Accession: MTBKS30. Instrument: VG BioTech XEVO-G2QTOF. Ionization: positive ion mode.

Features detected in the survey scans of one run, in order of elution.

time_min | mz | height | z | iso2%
4.71 | 143.070 | 3.3e2 | - | -
4.71 | 435.255 | 3.4e2 | - | -
4.72 | 365.139 | 4.7e2 | - | -
4.72 | 533.233 | 3.4e2 | - | -
4.72 | 551.245 | 3.9e2 | - | -
4.72 | 409.170 | 2.9e2 | - | -
4.72 | 407.256 | 7.8e2 | 1 | -
4.72 | 191.146 | 4.7e2 | - | -
4.74 | 457.205 | 6.4e2 | 1 | -
4.75 | 439.193 | 3.6e2 | - | -
4.75 | 130.965 | 3.5e2 | - | -
4.75 | 169.088 | 3.2e2 | - | -
4.76 | 171.993 | 2.8e2 | - | -
4.76 | 130.966 | 4.6e2 | - | -
4.76 | 112.017 | 5.5e2 | - | -
4.76 | 186.959 | 3.3e2 | - | -
4.77 | 169.979 | 4.8e2 | - | -
4.77 | 128.953 | 3.5e2 | - | -
4.77 | 457.214 | 3.2e2 | - | -
4.78 | 453.257 | 4.0e2 | 1 | -
4.78 | 459.286 | 3.9e2 | - | -
4.78 | 487.268 | 3.0e2 | - | -
4.79 | 471.278 | 7.1e2 | - | -
4.79 | 151.073 | 4.7e2 | - | -
4.79 | 453.264 | 7.2e2 | - | -
4.79 | 777.254 | 3.5e2 | - | -
4.79 | 569.241 | 6.3e2 | 1 | 20
4.79 | 608.284 | 3.6e2 | - | -
4.79 | 471.286 | 3.2e2 | - | -
4.79 | 471.272 | 7.5e2 | 1 | -
4.79 | 141.090 | 3.4e2 | - | -
4.80 | 187.095 | 4.5e2 | - | -
4.80 | 171.991 | 2.9e2 | - | -
4.80 | 151.078 | 3.3e2 | - | -
4.81 | 471.262 | 3.4e2 | 1 | -
4.81 | 439.192 | 2.9e2 | - | -
4.81 | 624.275 | 6.5e2 | - | -
4.82 | 624.293 | 5.3e2 | - | -
4.82 | 607.286 | 3.1e2 | - | -
4.82 | 459.304 | 2.8e2 | - | -
4.82 | 606.263 | 7.1e2 | - | -
4.82 | 125.095 | 3.4e2 | - | -
4.83 | 110.020 | 5.0e2 | - | -
4.83 | 207.156 | 3.5e2 | - | -
4.83 | 569.230 | 3.5e2 | - | -
4.83 | 186.956 | 3.8e2 | - | -
4.83 | 569.254 | 3.4e2 | - | -
4.83 | 441.303 | 2.9e2 | - | -
4.83 | 423.289 | 2.8e2 | - | -
4.83 | 207.160 | 5.0e2 | - | -
4.83 | 128.949 | 4.0e2 | - | -
4.84 | 624.297 | 3.4e2 | - | -
4.84 | 169.975 | 4.7e2 | - | -
4.85 | 191.143 | 3.7e2 | - | -
4.85 | 245.115 | 3.3e2 | - | -
4.85 | 606.266 | 3.0e2 | - | -
4.85 | 551.224 | 2.9e2 | - | -
4.85 | 169.979 | 3.5e2 | - | -
4.85 | 327.233 | 3.6e2 | - | -
4.85 | 423.290 | 3.1e2 | - | -
4.86 | 186.954 | 3.7e2 | - | -
4.86 | 130.963 | 3.3e2 | - | -
4.86 | 592.296 | 7.8e2 | 1 | 19
4.86 | 207.161 | 5.8e2 | - | -
4.86 | 603.357 | 3.4e2 | - | -
4.86 | 171.992 | 2.9e2 | - | -
4.86 | 194.160 | 2.9e2 | - | -
4.87 | 175.148 | 5.6e2 | - | -
4.87 | 135.116 | 6.3e2 | - | -
4.87 | 405.274 | 3.3e2 | - | -
4.87 | 504.276 | 3.1e2 | 1 | -
4.87 | 497.181 | 7.0e2 | - | -
4.87 | 119.085 | 3.3e2 | - | -
4.87 | 163.041 | 2.9e2 | - | -
4.88 | 212.179 | 3.2e2 | - | -
4.88 | 497.168 | 4.5e2 | - | -
4.89 | 460.223 | 7.0e2 | - | -
4.90 | 590.272 | 4.2e2 | - | -
4.90 | 497.186 | 4.5e2 | - | -
4.90 | 608.285 | 4.7e2 | - | -
4.90 | 505.205 | 3.2e2 | - | -
4.90 | 110.023 | 3.0e2 | - | -
4.90 | 810.346 | 3.0e2 | - | -
4.91 | 193.161 | 5.6e2 | - | -
4.91 | 509.182 | 4.2e2 | - | -
4.91 | 193.154 | 4.1e2 | - | -
4.91 | 484.280 | 2.8e2 | - | -
4.92 | 327.219 | 3.8e2 | - | -
4.92 | 590.283 | 3.6e2 | - | -
4.92 | 608.295 | 3.4e2 | - | -
4.93 | 128.951 | 5.0e2 | - | -
4.93 | 459.235 | 3.9e2 | - | -
4.93 | 459.305 | 3.3e2 | - | -
4.93 | 565.204 | 2.8e2 | - | -
4.93 | 345.244 | 7.3e2 | - | -
4.93 | 169.091 | 3.9e2 | - | -
4.94 | 441.286 | 3.6e2 | - | -
4.94 | 405.276 | 4.9e2 | - | -
4.95 | 169.977 | 5.1e2 | - | -
4.95 | 186.956 | 4.0e2 | - | -
4.96 | 606.242 | 2.9e2 | - | -
4.97 | 365.141 | 6.6e2 | 1 | -
4.97 | 792.318 | 3.1e2 | - | -
4.97 | 442.296 | 4.8e2 | - | -
4.97 | 439.202 | 3.2e2 | - | -
4.97 | 378.659 | 6.7e2 | 2 | -
4.98 | 792.350 | 3.5e2 | 1 | 90
4.98 | 127.039 | 5.0e2 | - | -
4.98 | 607.279 | 4.1e2 | - | -
4.98 | 626.277 | 4.0e2 | - | -
4.98 | 420.185 | 3.0e2 | - | -
4.98 | 576.303 | 4.9e2 | - | -
4.98 | 825.411 | 4.3e2 | - | -
4.98 | 299.235 | 3.6e2 | - | -
4.98 | 645.372 | 3.0e2 | - | -
4.98 | 387.667 | 3.6e2 | - | -
4.98 | 378.663 | 6.5e2 | - | -
4.98 | 792.334 | 5.0e2 | 1 | -
4.98 | 125.095 | 4.1e2 | - | -
4.98 | 535.248 | 3.3e2 | - | -
4.98 | 453.255 | 3.0e2 | - | -
4.99 | 551.223 | 4.6e2 | 1 | -
4.99 | 606.290 | 3.8e2 | - | -
4.99 | 251.177 | 2.9e2 | - | -
4.99 | 535.229 | 6.1e2 | 1 | -
4.99 | 424.293 | 4.3e2 | - | -
4.99 | 267.177 | 3.0e2 | - | -
4.99 | 309.217 | 6.8e2 | - | -
4.99 | 551.235 | 6.6e2 | - | -
4.99 | 424.300 | 4.8e2 | - | -
4.99 | 881.389 | 4.2e2 | - | -
4.99 | 553.245 | 3.7e2 | - | -
4.99 | 427.325 | 3.0e2 | - | -
4.99 | 299.242 | 3.0e2 | - | -
4.99 | 626.301 | 2.9e2 | - | -
5.00 | 205.070 | 6.9e2 | - | -
5.00 | 187.055 | 3.8e2 | - | -
5.00 | 405.278 | 7.8e2 | - | -
5.00 | 112.018 | 5.8e2 | - | -
5.00 | 807.408 | 3.4e2 | - | -
5.00 | 754.350 | 4.8e2 | - | -
5.00 | 186.957 | 3.2e2 | - | -
5.01 | 425.277 | 2.9e2 | - | -
5.01 | 187.060 | 6.0e2 | - | -
5.01 | 442.303 | 5.2e2 | - | -
5.01 | 567.232 | 5.0e2 | - | -
5.01 | 127.042 | 4.8e2 | - | -
5.01 | 509.176 | 4.3e2 | - | -
5.01 | 807.424 | 3.4e2 | - | -
5.01 | 453.265 | 2.9e2 | - | -
5.01 | 309.222 | 4.7e2 | - | -
5.01 | 825.433 | 3.4e2 | - | -
5.01 | 551.232 | 4.5e2 | - | -
5.02 | 405.272 | 4.3e2 | - | -
5.02 | 567.239 | 3.0e2 | - | -
5.02 | 459.303 | 3.0e2 | 1 | -
5.02 | 509.187 | 4.3e2 | - | -
5.02 | 551.222 | 3.3e2 | - | -
5.03 | 551.242 | 3.0e2 | - | -
5.03 | 327.235 | 6.0e2 | - | -
5.03 | 186.955 | 2.9e2 | - | -
5.03 | 754.314 | 4.7e2 | - | -
5.03 | 171.147 | 3.9e2 | - | -
5.04 | 130.966 | 4.6e2 | - | -
5.04 | 535.228 | 3.1e2 | - | -
5.04 | 608.285 | 4.0e2 | - | -
5.05 | 186.953 | 3.4e2 | - | -
5.06 | 608.294 | 3.8e2 | - | -
5.06 | 665.306 | 4.2e2 | - | -
5.06 | 794.353 | 5.8e2 | - | -
5.06 | 794.365 | 4.1e2 | - | -
5.06 | 647.303 | 3.1e2 | - | -
5.07 | 381.134 | 4.2e2 | - | -
5.07 | 794.336 | 3.9e2 | - | -
5.07 | 552.241 | 3.6e2 | - | -
5.07 | 795.358 | 3.3e2 | - | -
5.08 | 551.247 | 3.7e2 | - | -
5.08 | 551.230 | 7.4e2 | - | -
5.08 | 128.950 | 4.7e2 | - | -
5.08 | 534.230 | 4.3e2 | - | -
5.09 | 169.083 | 4.8e2 | - | -
5.10 | 567.223 | 3.9e2 | 1 | -
5.10 | 237.127 | 4.2e2 | - | -
5.11 | 607.139 | 3.0e2 | - | -
5.11 | 112.017 | 4.8e2 | - | -
5.11 | 254.154 | 6.1e2 | - | -
5.12 | 112.020 | 4.0e2 | - | -
5.12 | 237.126 | 4.2e2 | - | -
5.12 | 171.991 | 3.0e2 | - | -
5.13 | 169.978 | 4.6e2 | - | -
5.13 | 186.956 | 4.3e2 | - | -
5.13 | 169.976 | 4.6e2 | - | -
5.15 | 254.151 | 4.4e2 | 1 | -
5.15 | 237.131 | 2.9e2 | - | -
5.16 | 110.020 | 5.0e2 | - | -
5.18 | 572.259 | 3.5e2 | - | -
5.18 | 365.143 | 4.3e2 | 1 | -
5.18 | 509.175 | 4.0e2 | - | -
5.18 | 186.955 | 3.8e2 | - | -
5.18 | 169.977 | 4.9e2 | - | -
5.19 | 509.196 | 4.2e2 | - | -
5.20 | 572.267 | 4.2e2 | - | -
5.20 | 535.239 | 3.7e2 | - | -
5.23 | 442.261 | 2.9e2 | - | -
5.23 | 611.281 | 3.6e2 | - | -
5.23 | 611.302 | 5.8e2 | - | -
5.23 | 585.233 | 4.0e2 | - | -
5.23 | 1215.577 | 3.6e2 | - | -
5.24 | 169.976 | 4.1e2 | - | -
5.24 | 404.190 | 7.0e2 | - | -
5.24 | 123.081 | 6.4e2 | - | -
5.24 | 322.599 | 3.8e2 | - | -
5.24 | 277.634 | 6.2e2 | - | -
5.25 | 110.021 | 3.9e2 | - | -
5.25 | 585.242 | 4.8e2 | - | -
5.25 | 469.259 | 4.2e2 | - | -
5.26 | 170.086 | 4.0e2 | - | -
5.26 | 509.192 | 4.4e2 | - | -
5.26 | 424.187 | 3.2e2 | - | -
5.26 | 122.026 | 7.7e2 | - | -
5.26 | 123.078 | 6.3e2 | - | -
5.27 | 509.183 | 6.7e2 | - | -
5.27 | 170.091 | 4.7e2 | - | -
5.28 | 424.210 | 3.7e2 | - | -
5.28 | 609.241 | 2.9e2 | - | -
5.28 | 379.673 | 5.7e2 | - | -
5.28 | 379.669 | 5.7e2 | - | -
5.29 | 295.630 | 4.3e2 | - | -
5.29 | 361.658 | 4.5e2 | - | -
5.29 | 591.264 | 4.4e2 | - | -
5.29 | 348.672 | 3.3e2 | - | -
5.30 | 112.018 | 5.4e2 | 1 | -
5.30 | 509.179 | 3.3e2 | - | -
5.30 | 123.077 | 3.0e2 | - | -
5.30 | 379.663 | 3.0e2 | - | -
5.30 | 379.677 | 3.0e2 | - | -
5.30 | 797.346 | 3.2e2 | - | -
5.31 | 591.273 | 4.4e2 | - | -
5.31 | 590.255 | 5.6e2 | - | -
5.31 | 776.348 | 6.5e2 | - | -
5.31 | 169.980 | 3.4e2 | - | -
5.31 | 776.328 | 4.8e2 | - | -
5.32 | 549.204 | 3.0e2 | - | -
5.32 | 128.951 | 2.9e2 | - | -
5.32 | 370.673 | 5.1e2 | - | -
5.32 | 719.335 | 5.6e2 | 1 | -
5.33 | 608.294 | 4.7e2 | - | -
5.33 | 531.198 | 2.9e2 | - | -
5.33 | 549.218 | 7.3e2 | - | -
5.33 | 568.241 | 4.6e2 | - | -
5.34 | 551.232 | 4.2e2 | - | -
5.34 | 451.256 | 3.1e2 | - | -
5.34 | 155.106 | 2.9e2 | - | -
5.34 | 381.145 | 3.8e2 | - | -
5.34 | 381.138 | 6.0e2 | - | -
5.34 | 549.228 | 4.2e2 | - | -
5.34 | 265.159 | 3.6e2 | - | -
5.35 | 451.242 | 4.2e2 | - | -
5.35 | 169.976 | 3.9e2 | - | -
5.35 | 584.220 | 7.3e2 | 1 | -
5.35 | 565.215 | 3.5e2 | - | -
5.35 | 568.249 | 3.0e2 | - | -
5.35 | 720.327 | 5.1e2 | - | -
5.36 | 551.223 | 5.3e2 | - | -
5.36 | 585.234 | 3.2e2 | - | -
5.36 | 740.342 | 3.8e2 | - | -
5.36 | 547.197 | 4.7e2 | - | -
5.36 | 552.236 | 3.1e2 | - | -
5.37 | 170.090 | 6.4e2 | - | -
5.37 | 552.254 | 3.3e2 | - | -
5.37 | 155.109 | 2.9e2 | - | -
5.37 | 795.351 | 3.5e2 | - | -
5.37 | 381.137 | 2.8e2 | - | -
5.37 | 740.329 | 4.4e2 | - | -
5.37 | 397.132 | 3.5e2 | - | -
5.37 | 128.950 | 3.2e2 | - | -
5.38 | 565.216 | 3.8e2 | - | -
5.38 | 130.966 | 3.3e2 | - | -
5.38 | 342.154 | 6.0e2 | - | -
5.39 | 585.227 | 4.9e2 | - | -
5.39 | 471.284 | 3.4e2 | - | -
5.39 | 740.350 | 3.1e2 | - | -
5.39 | 547.201 | 3.8e2 | - | -
5.39 | 489.283 | 2.9e2 | - | -
5.40 | 463.192 | 4.4e2 | 1 | -
5.40 | 435.261 | 3.3e2 | - | -
5.40 | 155.106 | 3.2e2 | - | -
5.40 | 590.279 | 5.7e2 | - | -
5.40 | 186.954 | 2.9e2 | - | -
5.40 | 576.298 | 3.1e2 | - | -
5.41 | 768.376 | 4.8e2 | - | -
5.41 | 739.321 | 4.0e2 | - | -
5.41 | 784.391 | 4.4e2 | - | -
5.41 | 590.287 | 3.9e2 | 1 | -
5.41 | 739.353 | 3.6e2 | - | -
5.41 | 558.276 | 3.6e2 | - | -
5.41 | 619.278 | 3.6e2 | - | -
5.41 | 471.267 | 2.9e2 | - | -
5.42 | 130.966 | 4.3e2 | - | -
5.42 | 501.317 | 4.0e2 | - | -
5.42 | 610.311 | 3.3e2 | - | -
5.42 | 424.295 | 5.2e2 | - | -
5.42 | 806.353 | 4.1e2 | - | -
5.42 | 707.344 | 7.6e2 | - | -
5.42 | 708.371 | 7.4e2 | 1 | -
5.42 | 558.288 | 4.1e2 | 1 | -
5.42 | 443.310 | 2.9e2 | - | -
5.42 | 422.200 | 3.3e2 | 1 | -
5.43 | 785.429 | 5.3e2 | - | -
5.43 | 169.978 | 3.8e2 | - | -
5.43 | 583.211 | 3.0e2 | - | -
5.43 | 805.352 | 5.6e2 | - | -
5.43 | 485.251 | 3.7e2 | - | -
5.43 | 784.397 | 6.3e2 | 1 | -
5.43 | 424.289 | 5.1e2 | - | -
5.44 | 405.278 | 5.4e2 | - | -
5.44 | 806.336 | 5.0e2 | 1 | -
5.44 | 255.209 | 3.5e2 | - | -
5.44 | 805.339 | 5.7e2 | 1 | 27
5.44 | 467.268 | 3.8e2 | - | -
5.44 | 186.956 | 3.3e2 | - | -
5.44 | 583.223 | 3.2e2 | - | -
5.45 | 295.104 | 4.2e2 | - | -
5.45 | 708.366 | 3.6e2 | - | -
5.45 | 610.304 | 2.8e2 | - | -
5.45 | 785.420 | 3.7e2 | - | -
5.45 | 805.332 | 4.9e2 | - | -
5.45 | 488.204 | 3.2e2 | - | -
5.45 | 483.313 | 3.1e2 | - | -
5.46 | 128.951 | 3.7e2 | - | -
5.46 | 155.106 | 3.8e2 | - | -
5.46 | 295.099 | 4.9e2 | - | -
5.46 | 494.304 | 3.9e2 | - | -
5.46 | 137.132 | 5.4e2 | - | -
5.46 | 574.283 | 3.9e2 | - | -
5.46 | 796.362 | 3.9e2 | - | -
5.46 | 130.964 | 3.2e2 | - | -
5.47 | 366.025 | 3.9e2 | - | -
5.47 | 309.017 | 3.5e2 | - | -
5.47 | 488.194 | 3.6e2 | - | -
5.47 | 576.295 | 2.9e2 | - | -
5.48 | 487.185 | 5.7e2 | - | -
5.48 | 435.258 | 3.7e2 | - | -
5.48 | 169.976 | 3.2e2 | - | -
5.48 | 593.310 | 5.3e2 | - | -
5.48 | 295.106 | 2.8e2 | - | -
5.48 | 593.298 | 7.0e2 | - | -
5.48 | 575.284 | 4.6e2 | - | -
5.48 | 283.206 | 4.5e2 | - | -
5.49 | 311.198 | 3.7e2 | - | -
5.49 | 365.142 | 5.0e2 | - | -
5.49 | 453.266 | 6.4e2 | 1 | -
5.49 | 311.207 | 4.0e2 | - | -
5.49 | 548.199 | 3.1e2 | - | -
5.49 | 406.197 | 4.1e2 | - | -
5.49 | 169.978 | 4.0e2 | - | -
5.49 | 594.302 | 3.4e2 | - | -
5.49 | 139.110 | 2.9e2 | - | -
5.50 | 560.298 | 4.2e2 | - | -
5.50 | 409.168 | 6.1e2 | - | -
5.50 | 435.254 | 6.5e2 | - | -
5.50 | 548.206 | 5.3e2 | 1 | -
5.50 | 453.260 | 5.4e2 | - | -
5.50 | 551.219 | 4.8e2 | - | -
5.50 | 565.206 | 4.8e2 | - | -
5.50 | 466.276 | 3.4e2 | - | -
5.50 | 569.249 | 2.9e2 | - | -
5.51 | 409.173 | 4.5e2 | - | -
5.51 | 365.139 | 4.4e2 | - | -
5.51 | 408.268 | 5.3e2 | - | -
5.51 | 548.213 | 3.2e2 | - | -
5.51 | 153.128 | 3.0e2 | - | -
5.51 | 453.274 | 3.8e2 | - | -
5.52 | 110.020 | 4.9e2 | - | -
5.52 | 533.206 | 4.9e2 | - | -
5.52 | 169.975 | 3.8e2 | - | -
5.52 | 565.217 | 3.8e2 | - | -
5.53 | 453.264 | 3.7e2 | - | -
5.54 | 1203.437 | 4.3e2 | 1 | -
5.54 | 171.089 | 3.5e2 | - | -
5.55 | 566.204 | 3.0e2 | - | -
5.55 | 585.213 | 6.3e2 | - | -
5.55 | 618.271 | 3.6e2 | - | -
5.55 | 778.355 | 3.2e2 | - | -
5.55 | 1085.498 | 3.5e2 | - | -
5.55 | 451.247 | 7.5e2 | - | -
5.56 | 1087.477 | 3.4e2 | - | -
5.56 | 1071.501 | 3.2e2 | - | -
5.56 | 126.098 | 4.4e2 | - | -
5.56 | 124.084 | 4.5e2 | - | -
5.56 | 549.211 | 7.0e2 | - | -
5.56 | 567.223 | 4.9e2 | - | -
5.56 | 646.293 | 4.5e2 | - | -
5.56 | 1086.466 | 4.0e2 | - | -
5.57 | 1183.425 | 7.7e2 | 1 | -
5.57 | 487.264 | 6.3e2 | - | -
5.57 | 1123.483 | 5.6e2 | 1 | -
5.57 | 1185.467 | 4.6e2 | - | -
5.57 | 505.269 | 5.3e2 | - | -
5.57 | 1105.488 | 3.6e2 | - | -
